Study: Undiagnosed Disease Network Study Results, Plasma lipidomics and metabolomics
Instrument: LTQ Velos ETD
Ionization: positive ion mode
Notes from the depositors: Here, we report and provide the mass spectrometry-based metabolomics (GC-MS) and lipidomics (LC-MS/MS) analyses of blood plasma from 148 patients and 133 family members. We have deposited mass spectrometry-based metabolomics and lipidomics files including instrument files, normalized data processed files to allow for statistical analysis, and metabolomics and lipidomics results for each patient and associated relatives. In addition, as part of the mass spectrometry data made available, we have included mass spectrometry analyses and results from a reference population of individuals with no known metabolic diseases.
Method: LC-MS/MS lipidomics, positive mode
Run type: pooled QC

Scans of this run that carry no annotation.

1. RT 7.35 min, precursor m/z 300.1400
97.926:89 152.122:88 170.046:88 205.117:95 240.181:176 265.192:128 272.199:93 282.300:595 283.122:999 284.100:185

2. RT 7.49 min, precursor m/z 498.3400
104.107:429 105.110:133 184.073:999 185.077:375 186.078:245 315.280:25 479.333:21 480.335:97 498.346:260

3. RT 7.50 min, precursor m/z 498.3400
104.065:89 105.050:44 184.053:380 185.045:131 186.026:56 478.393:61 479.308:999 480.293:927

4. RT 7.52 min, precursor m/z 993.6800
478.291:142 479.291:180 480.270:99 496.333:699 497.297:999 498.268:647 511.325:73 599.394:146 600.394:274 601.362:231

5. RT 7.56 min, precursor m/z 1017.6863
104.107:153 125.000:26 184.073:999 478.330:43 496.340:271 522.355:66

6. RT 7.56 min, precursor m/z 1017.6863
478.318:207 496.304:999 504.309:147 510.339:77 521.497:38 522.321:902 536.344:61 625.512:288 679.341:67 958.508:21

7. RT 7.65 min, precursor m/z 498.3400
104.107:477 105.110:159 184.073:999 185.077:404 186.078:280 480.335:123 498.346:360

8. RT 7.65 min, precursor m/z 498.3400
104.036:52 105.013:25 183.992:208 184.989:81 185.955:62 478.238:47 479.278:220 480.250:999

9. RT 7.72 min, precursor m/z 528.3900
104.107:469 184.073:999 258.108:21 469.290:27 510.382:102

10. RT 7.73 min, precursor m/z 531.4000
104.107:421 105.110:124 106.110:20 184.073:999 185.077:378 186.078:272 348.340:25 513.395:107 531.406:263

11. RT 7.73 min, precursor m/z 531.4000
184.047:207 185.052:94 186.034:50 511.425:43 512.446:297 513.395:999

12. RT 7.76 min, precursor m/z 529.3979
104.107:428 105.110:94 184.073:999 185.077:222 347.337:23 512.392:109

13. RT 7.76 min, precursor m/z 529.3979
184.016:226 185.030:61 511.380:171 512.343:999

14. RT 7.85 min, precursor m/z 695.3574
183.913:999 357.379:150 369.284:129 544.856:148 598.837:138 658.342:242 663.325:256 670.903:148 677.363:307 686.765:448

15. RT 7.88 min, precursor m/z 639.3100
337.023:28 338.027:30 393.087:48 394.090:78 395.091:63 526.184:128 527.186:273 582.246:218 583.248:999 639.312:165

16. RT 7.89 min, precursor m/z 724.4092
519.378:149 637.471:514 638.281:999 659.242:260 661.416:123 665.612:332 666.351:199 692.508:219 706.661:208 707.509:157

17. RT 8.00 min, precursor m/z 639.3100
337.023:26 338.028:24 393.086:42 394.090:85 395.091:67 526.185:118 527.186:277 582.246:212 583.249:999 639.311:179

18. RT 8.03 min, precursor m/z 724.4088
544.330:664 589.045:400 621.213:529 626.392:290 638.344:999 639.464:291 665.371:728 692.421:354 694.437:314 706.421:587

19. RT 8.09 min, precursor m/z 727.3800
184.073:33 369.182:71 557.212:28 613.269:328 669.331:999 670.338:39 727.387:442

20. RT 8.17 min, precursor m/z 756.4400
184.074:76 281.294:45 369.181:151 420.139:49 519.126:52 613.268:444 620.302:42 669.332:999 695.692:49 756.438:157

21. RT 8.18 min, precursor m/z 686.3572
150.118:211 184.073:999 243.152:204 255.230:261 296.914:224 346.339:218 386.209:777 401.213:565 457.182:204 658.602:226

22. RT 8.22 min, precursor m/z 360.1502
132.067:145 237.286:126 262.297:120 283.182:999 311.173:532 314.235:123 329.147:125 341.047:97 342.313:162 343.113:710

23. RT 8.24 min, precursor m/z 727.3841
118.936:56 311.095:61 369.183:270 389.803:59 553.641:67 557.207:127 605.903:63 612.536:57 613.268:727 669.332:999

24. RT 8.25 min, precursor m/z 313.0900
107.052:224 209.029:313 223.027:222 224.028:240 225.042:614 226.043:614 227.040:999 241.038:311 242.038:335 243.034:508

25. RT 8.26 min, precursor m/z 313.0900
206.910:453 207.980:327 208.999:931 223.031:337 224.066:421 225.016:999 225.945:208 227.119:227 242.038:187 242.957:177

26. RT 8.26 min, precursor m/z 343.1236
223.079:999 241.037:369 255.165:352 282.224:314 285.117:540 296.149:238 297.143:371 301.132:407 302.123:346 325.342:788

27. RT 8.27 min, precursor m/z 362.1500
98.926:153 120.116:145 178.129:150 221.962:181 284.064:999 285.061:456 290.328:153 330.086:217 343.707:164 352.225:171

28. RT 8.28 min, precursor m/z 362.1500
257.153:288 284.033:225 301.326:174 305.215:182 313.150:652 320.200:232 326.280:185 327.267:297 344.255:565 345.176:999

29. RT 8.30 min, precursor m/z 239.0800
123.024:287 125.118:174 133.108:515 165.110:189 180.027:184 181.188:192 193.045:191 197.142:245 203.217:643 221.205:999

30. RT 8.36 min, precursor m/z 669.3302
181.026:167 245.094:74 283.109:110 313.120:290 369.183:999 383.198:32 501.145:36 557.206:504 613.268:972 669.331:481

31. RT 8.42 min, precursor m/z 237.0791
103.955:496 105.098:92 109.011:242 123.098:100 163.135:216 179.203:171 191.193:104 209.235:198 209.989:117 219.178:999

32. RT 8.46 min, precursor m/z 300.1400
97.094:95 111.080:87 237.025:95 240.025:114 246.012:236 248.226:99 258.007:123 264.021:90 282.172:999 283.198:580

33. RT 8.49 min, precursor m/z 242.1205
168.178:130 174.132:150 181.951:698 182.918:142 197.109:153 200.205:148 214.094:115 223.140:121 224.093:999 225.121:366

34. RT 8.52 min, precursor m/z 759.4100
184.073:107 241.062:57 245.094:109 301.157:35 371.197:63 401.209:999 701.359:414

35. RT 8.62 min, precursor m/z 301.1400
240.233:21 245.078:9 301.143:999

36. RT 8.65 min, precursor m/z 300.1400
168.091:148 193.226:131 195.192:120 243.299:178 259.237:420 265.281:249 268.320:251 272.085:128 282.035:818 283.107:999

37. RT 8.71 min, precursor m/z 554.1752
295.125:342 296.170:396 297.164:432 313.101:495 371.070:313 494.286:253 518.077:265 535.472:447 536.486:999 537.341:730

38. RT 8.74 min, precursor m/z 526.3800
104.107:39 184.073:999 185.077:398 186.078:273 508.366:33 526.379:83

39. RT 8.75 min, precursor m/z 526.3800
183.978:822 184.968:338 185.952:241 327.126:29 506.315:35 507.353:113 508.293:999 509.278:80

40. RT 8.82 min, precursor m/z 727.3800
183.934:178 327.177:305 395.324:154 641.427:215 642.288:389 667.299:470 668.447:395 669.438:999 708.292:263 709.307:783

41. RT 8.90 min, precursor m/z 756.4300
613.253:264 658.458:121 669.237:999 671.416:177 697.400:200 698.275:134 713.462:759 720.296:187 738.490:324 739.580:140

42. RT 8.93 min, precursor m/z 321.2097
177.165:110 181.148:77 195.011:110 223.170:112 233.247:208 263.330:177 265.079:104 275.227:143 303.243:999 304.266:138

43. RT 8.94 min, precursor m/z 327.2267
132.943:313 195.068:253 196.993:350 239.101:231 250.983:430 253.151:343 267.155:389 268.178:256 285.150:402 309.186:999

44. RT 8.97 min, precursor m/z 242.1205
154.139:102 164.117:84 181.942:586 185.819:112 199.135:83 200.167:167 206.226:83 223.005:74 224.155:999 225.211:468

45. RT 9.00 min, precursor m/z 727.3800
327.224:800 547.335:285 624.179:234 642.268:252 651.324:250 667.224:999 668.434:490 669.374:562 709.085:585 710.272:500

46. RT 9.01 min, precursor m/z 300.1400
112.147:105 179.092:90 222.250:272 225.186:118 238.203:155 240.178:532 246.304:172 264.315:163 282.201:732 283.161:999

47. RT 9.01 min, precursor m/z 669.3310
181.026:185 245.094:71 283.109:113 313.120:290 369.183:954 383.199:35 501.144:31 557.207:506 613.269:999 669.329:456

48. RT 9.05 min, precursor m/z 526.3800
104.107:431 105.110:121 184.073:999 185.077:378 186.078:233 508.367:114 526.377:310

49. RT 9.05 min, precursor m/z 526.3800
183.983:232 184.985:98 186.005:55 506.401:43 507.330:319 508.311:999

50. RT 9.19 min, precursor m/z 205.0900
104.070:52 112.861:30 149.096:35 177.090:54 182.964:51 187.075:47 205.086:999

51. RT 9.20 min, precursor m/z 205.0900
93.057:60 104.054:298 105.035:78 109.034:42 121.074:77 149.027:999 163.189:80 177.149:55 187.181:130 192.085:36

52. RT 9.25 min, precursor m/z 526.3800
104.107:418 105.110:129 184.073:999 185.077:386 186.078:264 343.312:21 465.234:27 508.366:127 526.377:381

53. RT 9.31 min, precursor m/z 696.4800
309.275:40 611.278:81 638.308:104 664.462:999 678.542:23 679.491:134

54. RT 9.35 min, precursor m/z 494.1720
408.899:227 426.241:211 434.295:273 436.270:207 445.183:330 462.447:134 475.562:431 476.382:999 477.345:515 485.308:139

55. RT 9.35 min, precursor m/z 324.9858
209.055:135 237.123:112 249.275:136 253.254:161 265.132:132 279.238:168 283.248:117 306.180:352 307.207:999 308.215:261

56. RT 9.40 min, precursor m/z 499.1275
351.119:20 395.250:21 437.477:24 440.810:26 467.195:40 480.436:97 481.367:114 482.301:999

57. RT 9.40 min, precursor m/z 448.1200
147.066:82 149.045:299 150.044:130 151.042:156 342.019:212 343.016:452 344.016:999 360.030:186 361.026:319 362.027:739

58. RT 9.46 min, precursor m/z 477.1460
357.087:74 403.303:85 417.279:156 419.241:115 421.141:58 441.403:222 445.240:97 458.360:156 459.304:999 460.261:190

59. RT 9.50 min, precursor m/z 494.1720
284.280:83 426.290:61 431.461:57 433.773:105 458.133:74 459.023:62 475.443:152 476.457:999 477.345:570 485.331:84

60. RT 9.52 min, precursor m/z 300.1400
202.074:113 208.939:115 212.210:133 228.204:124 240.044:165 243.192:178 258.233:143 265.206:178 282.099:837 283.114:999
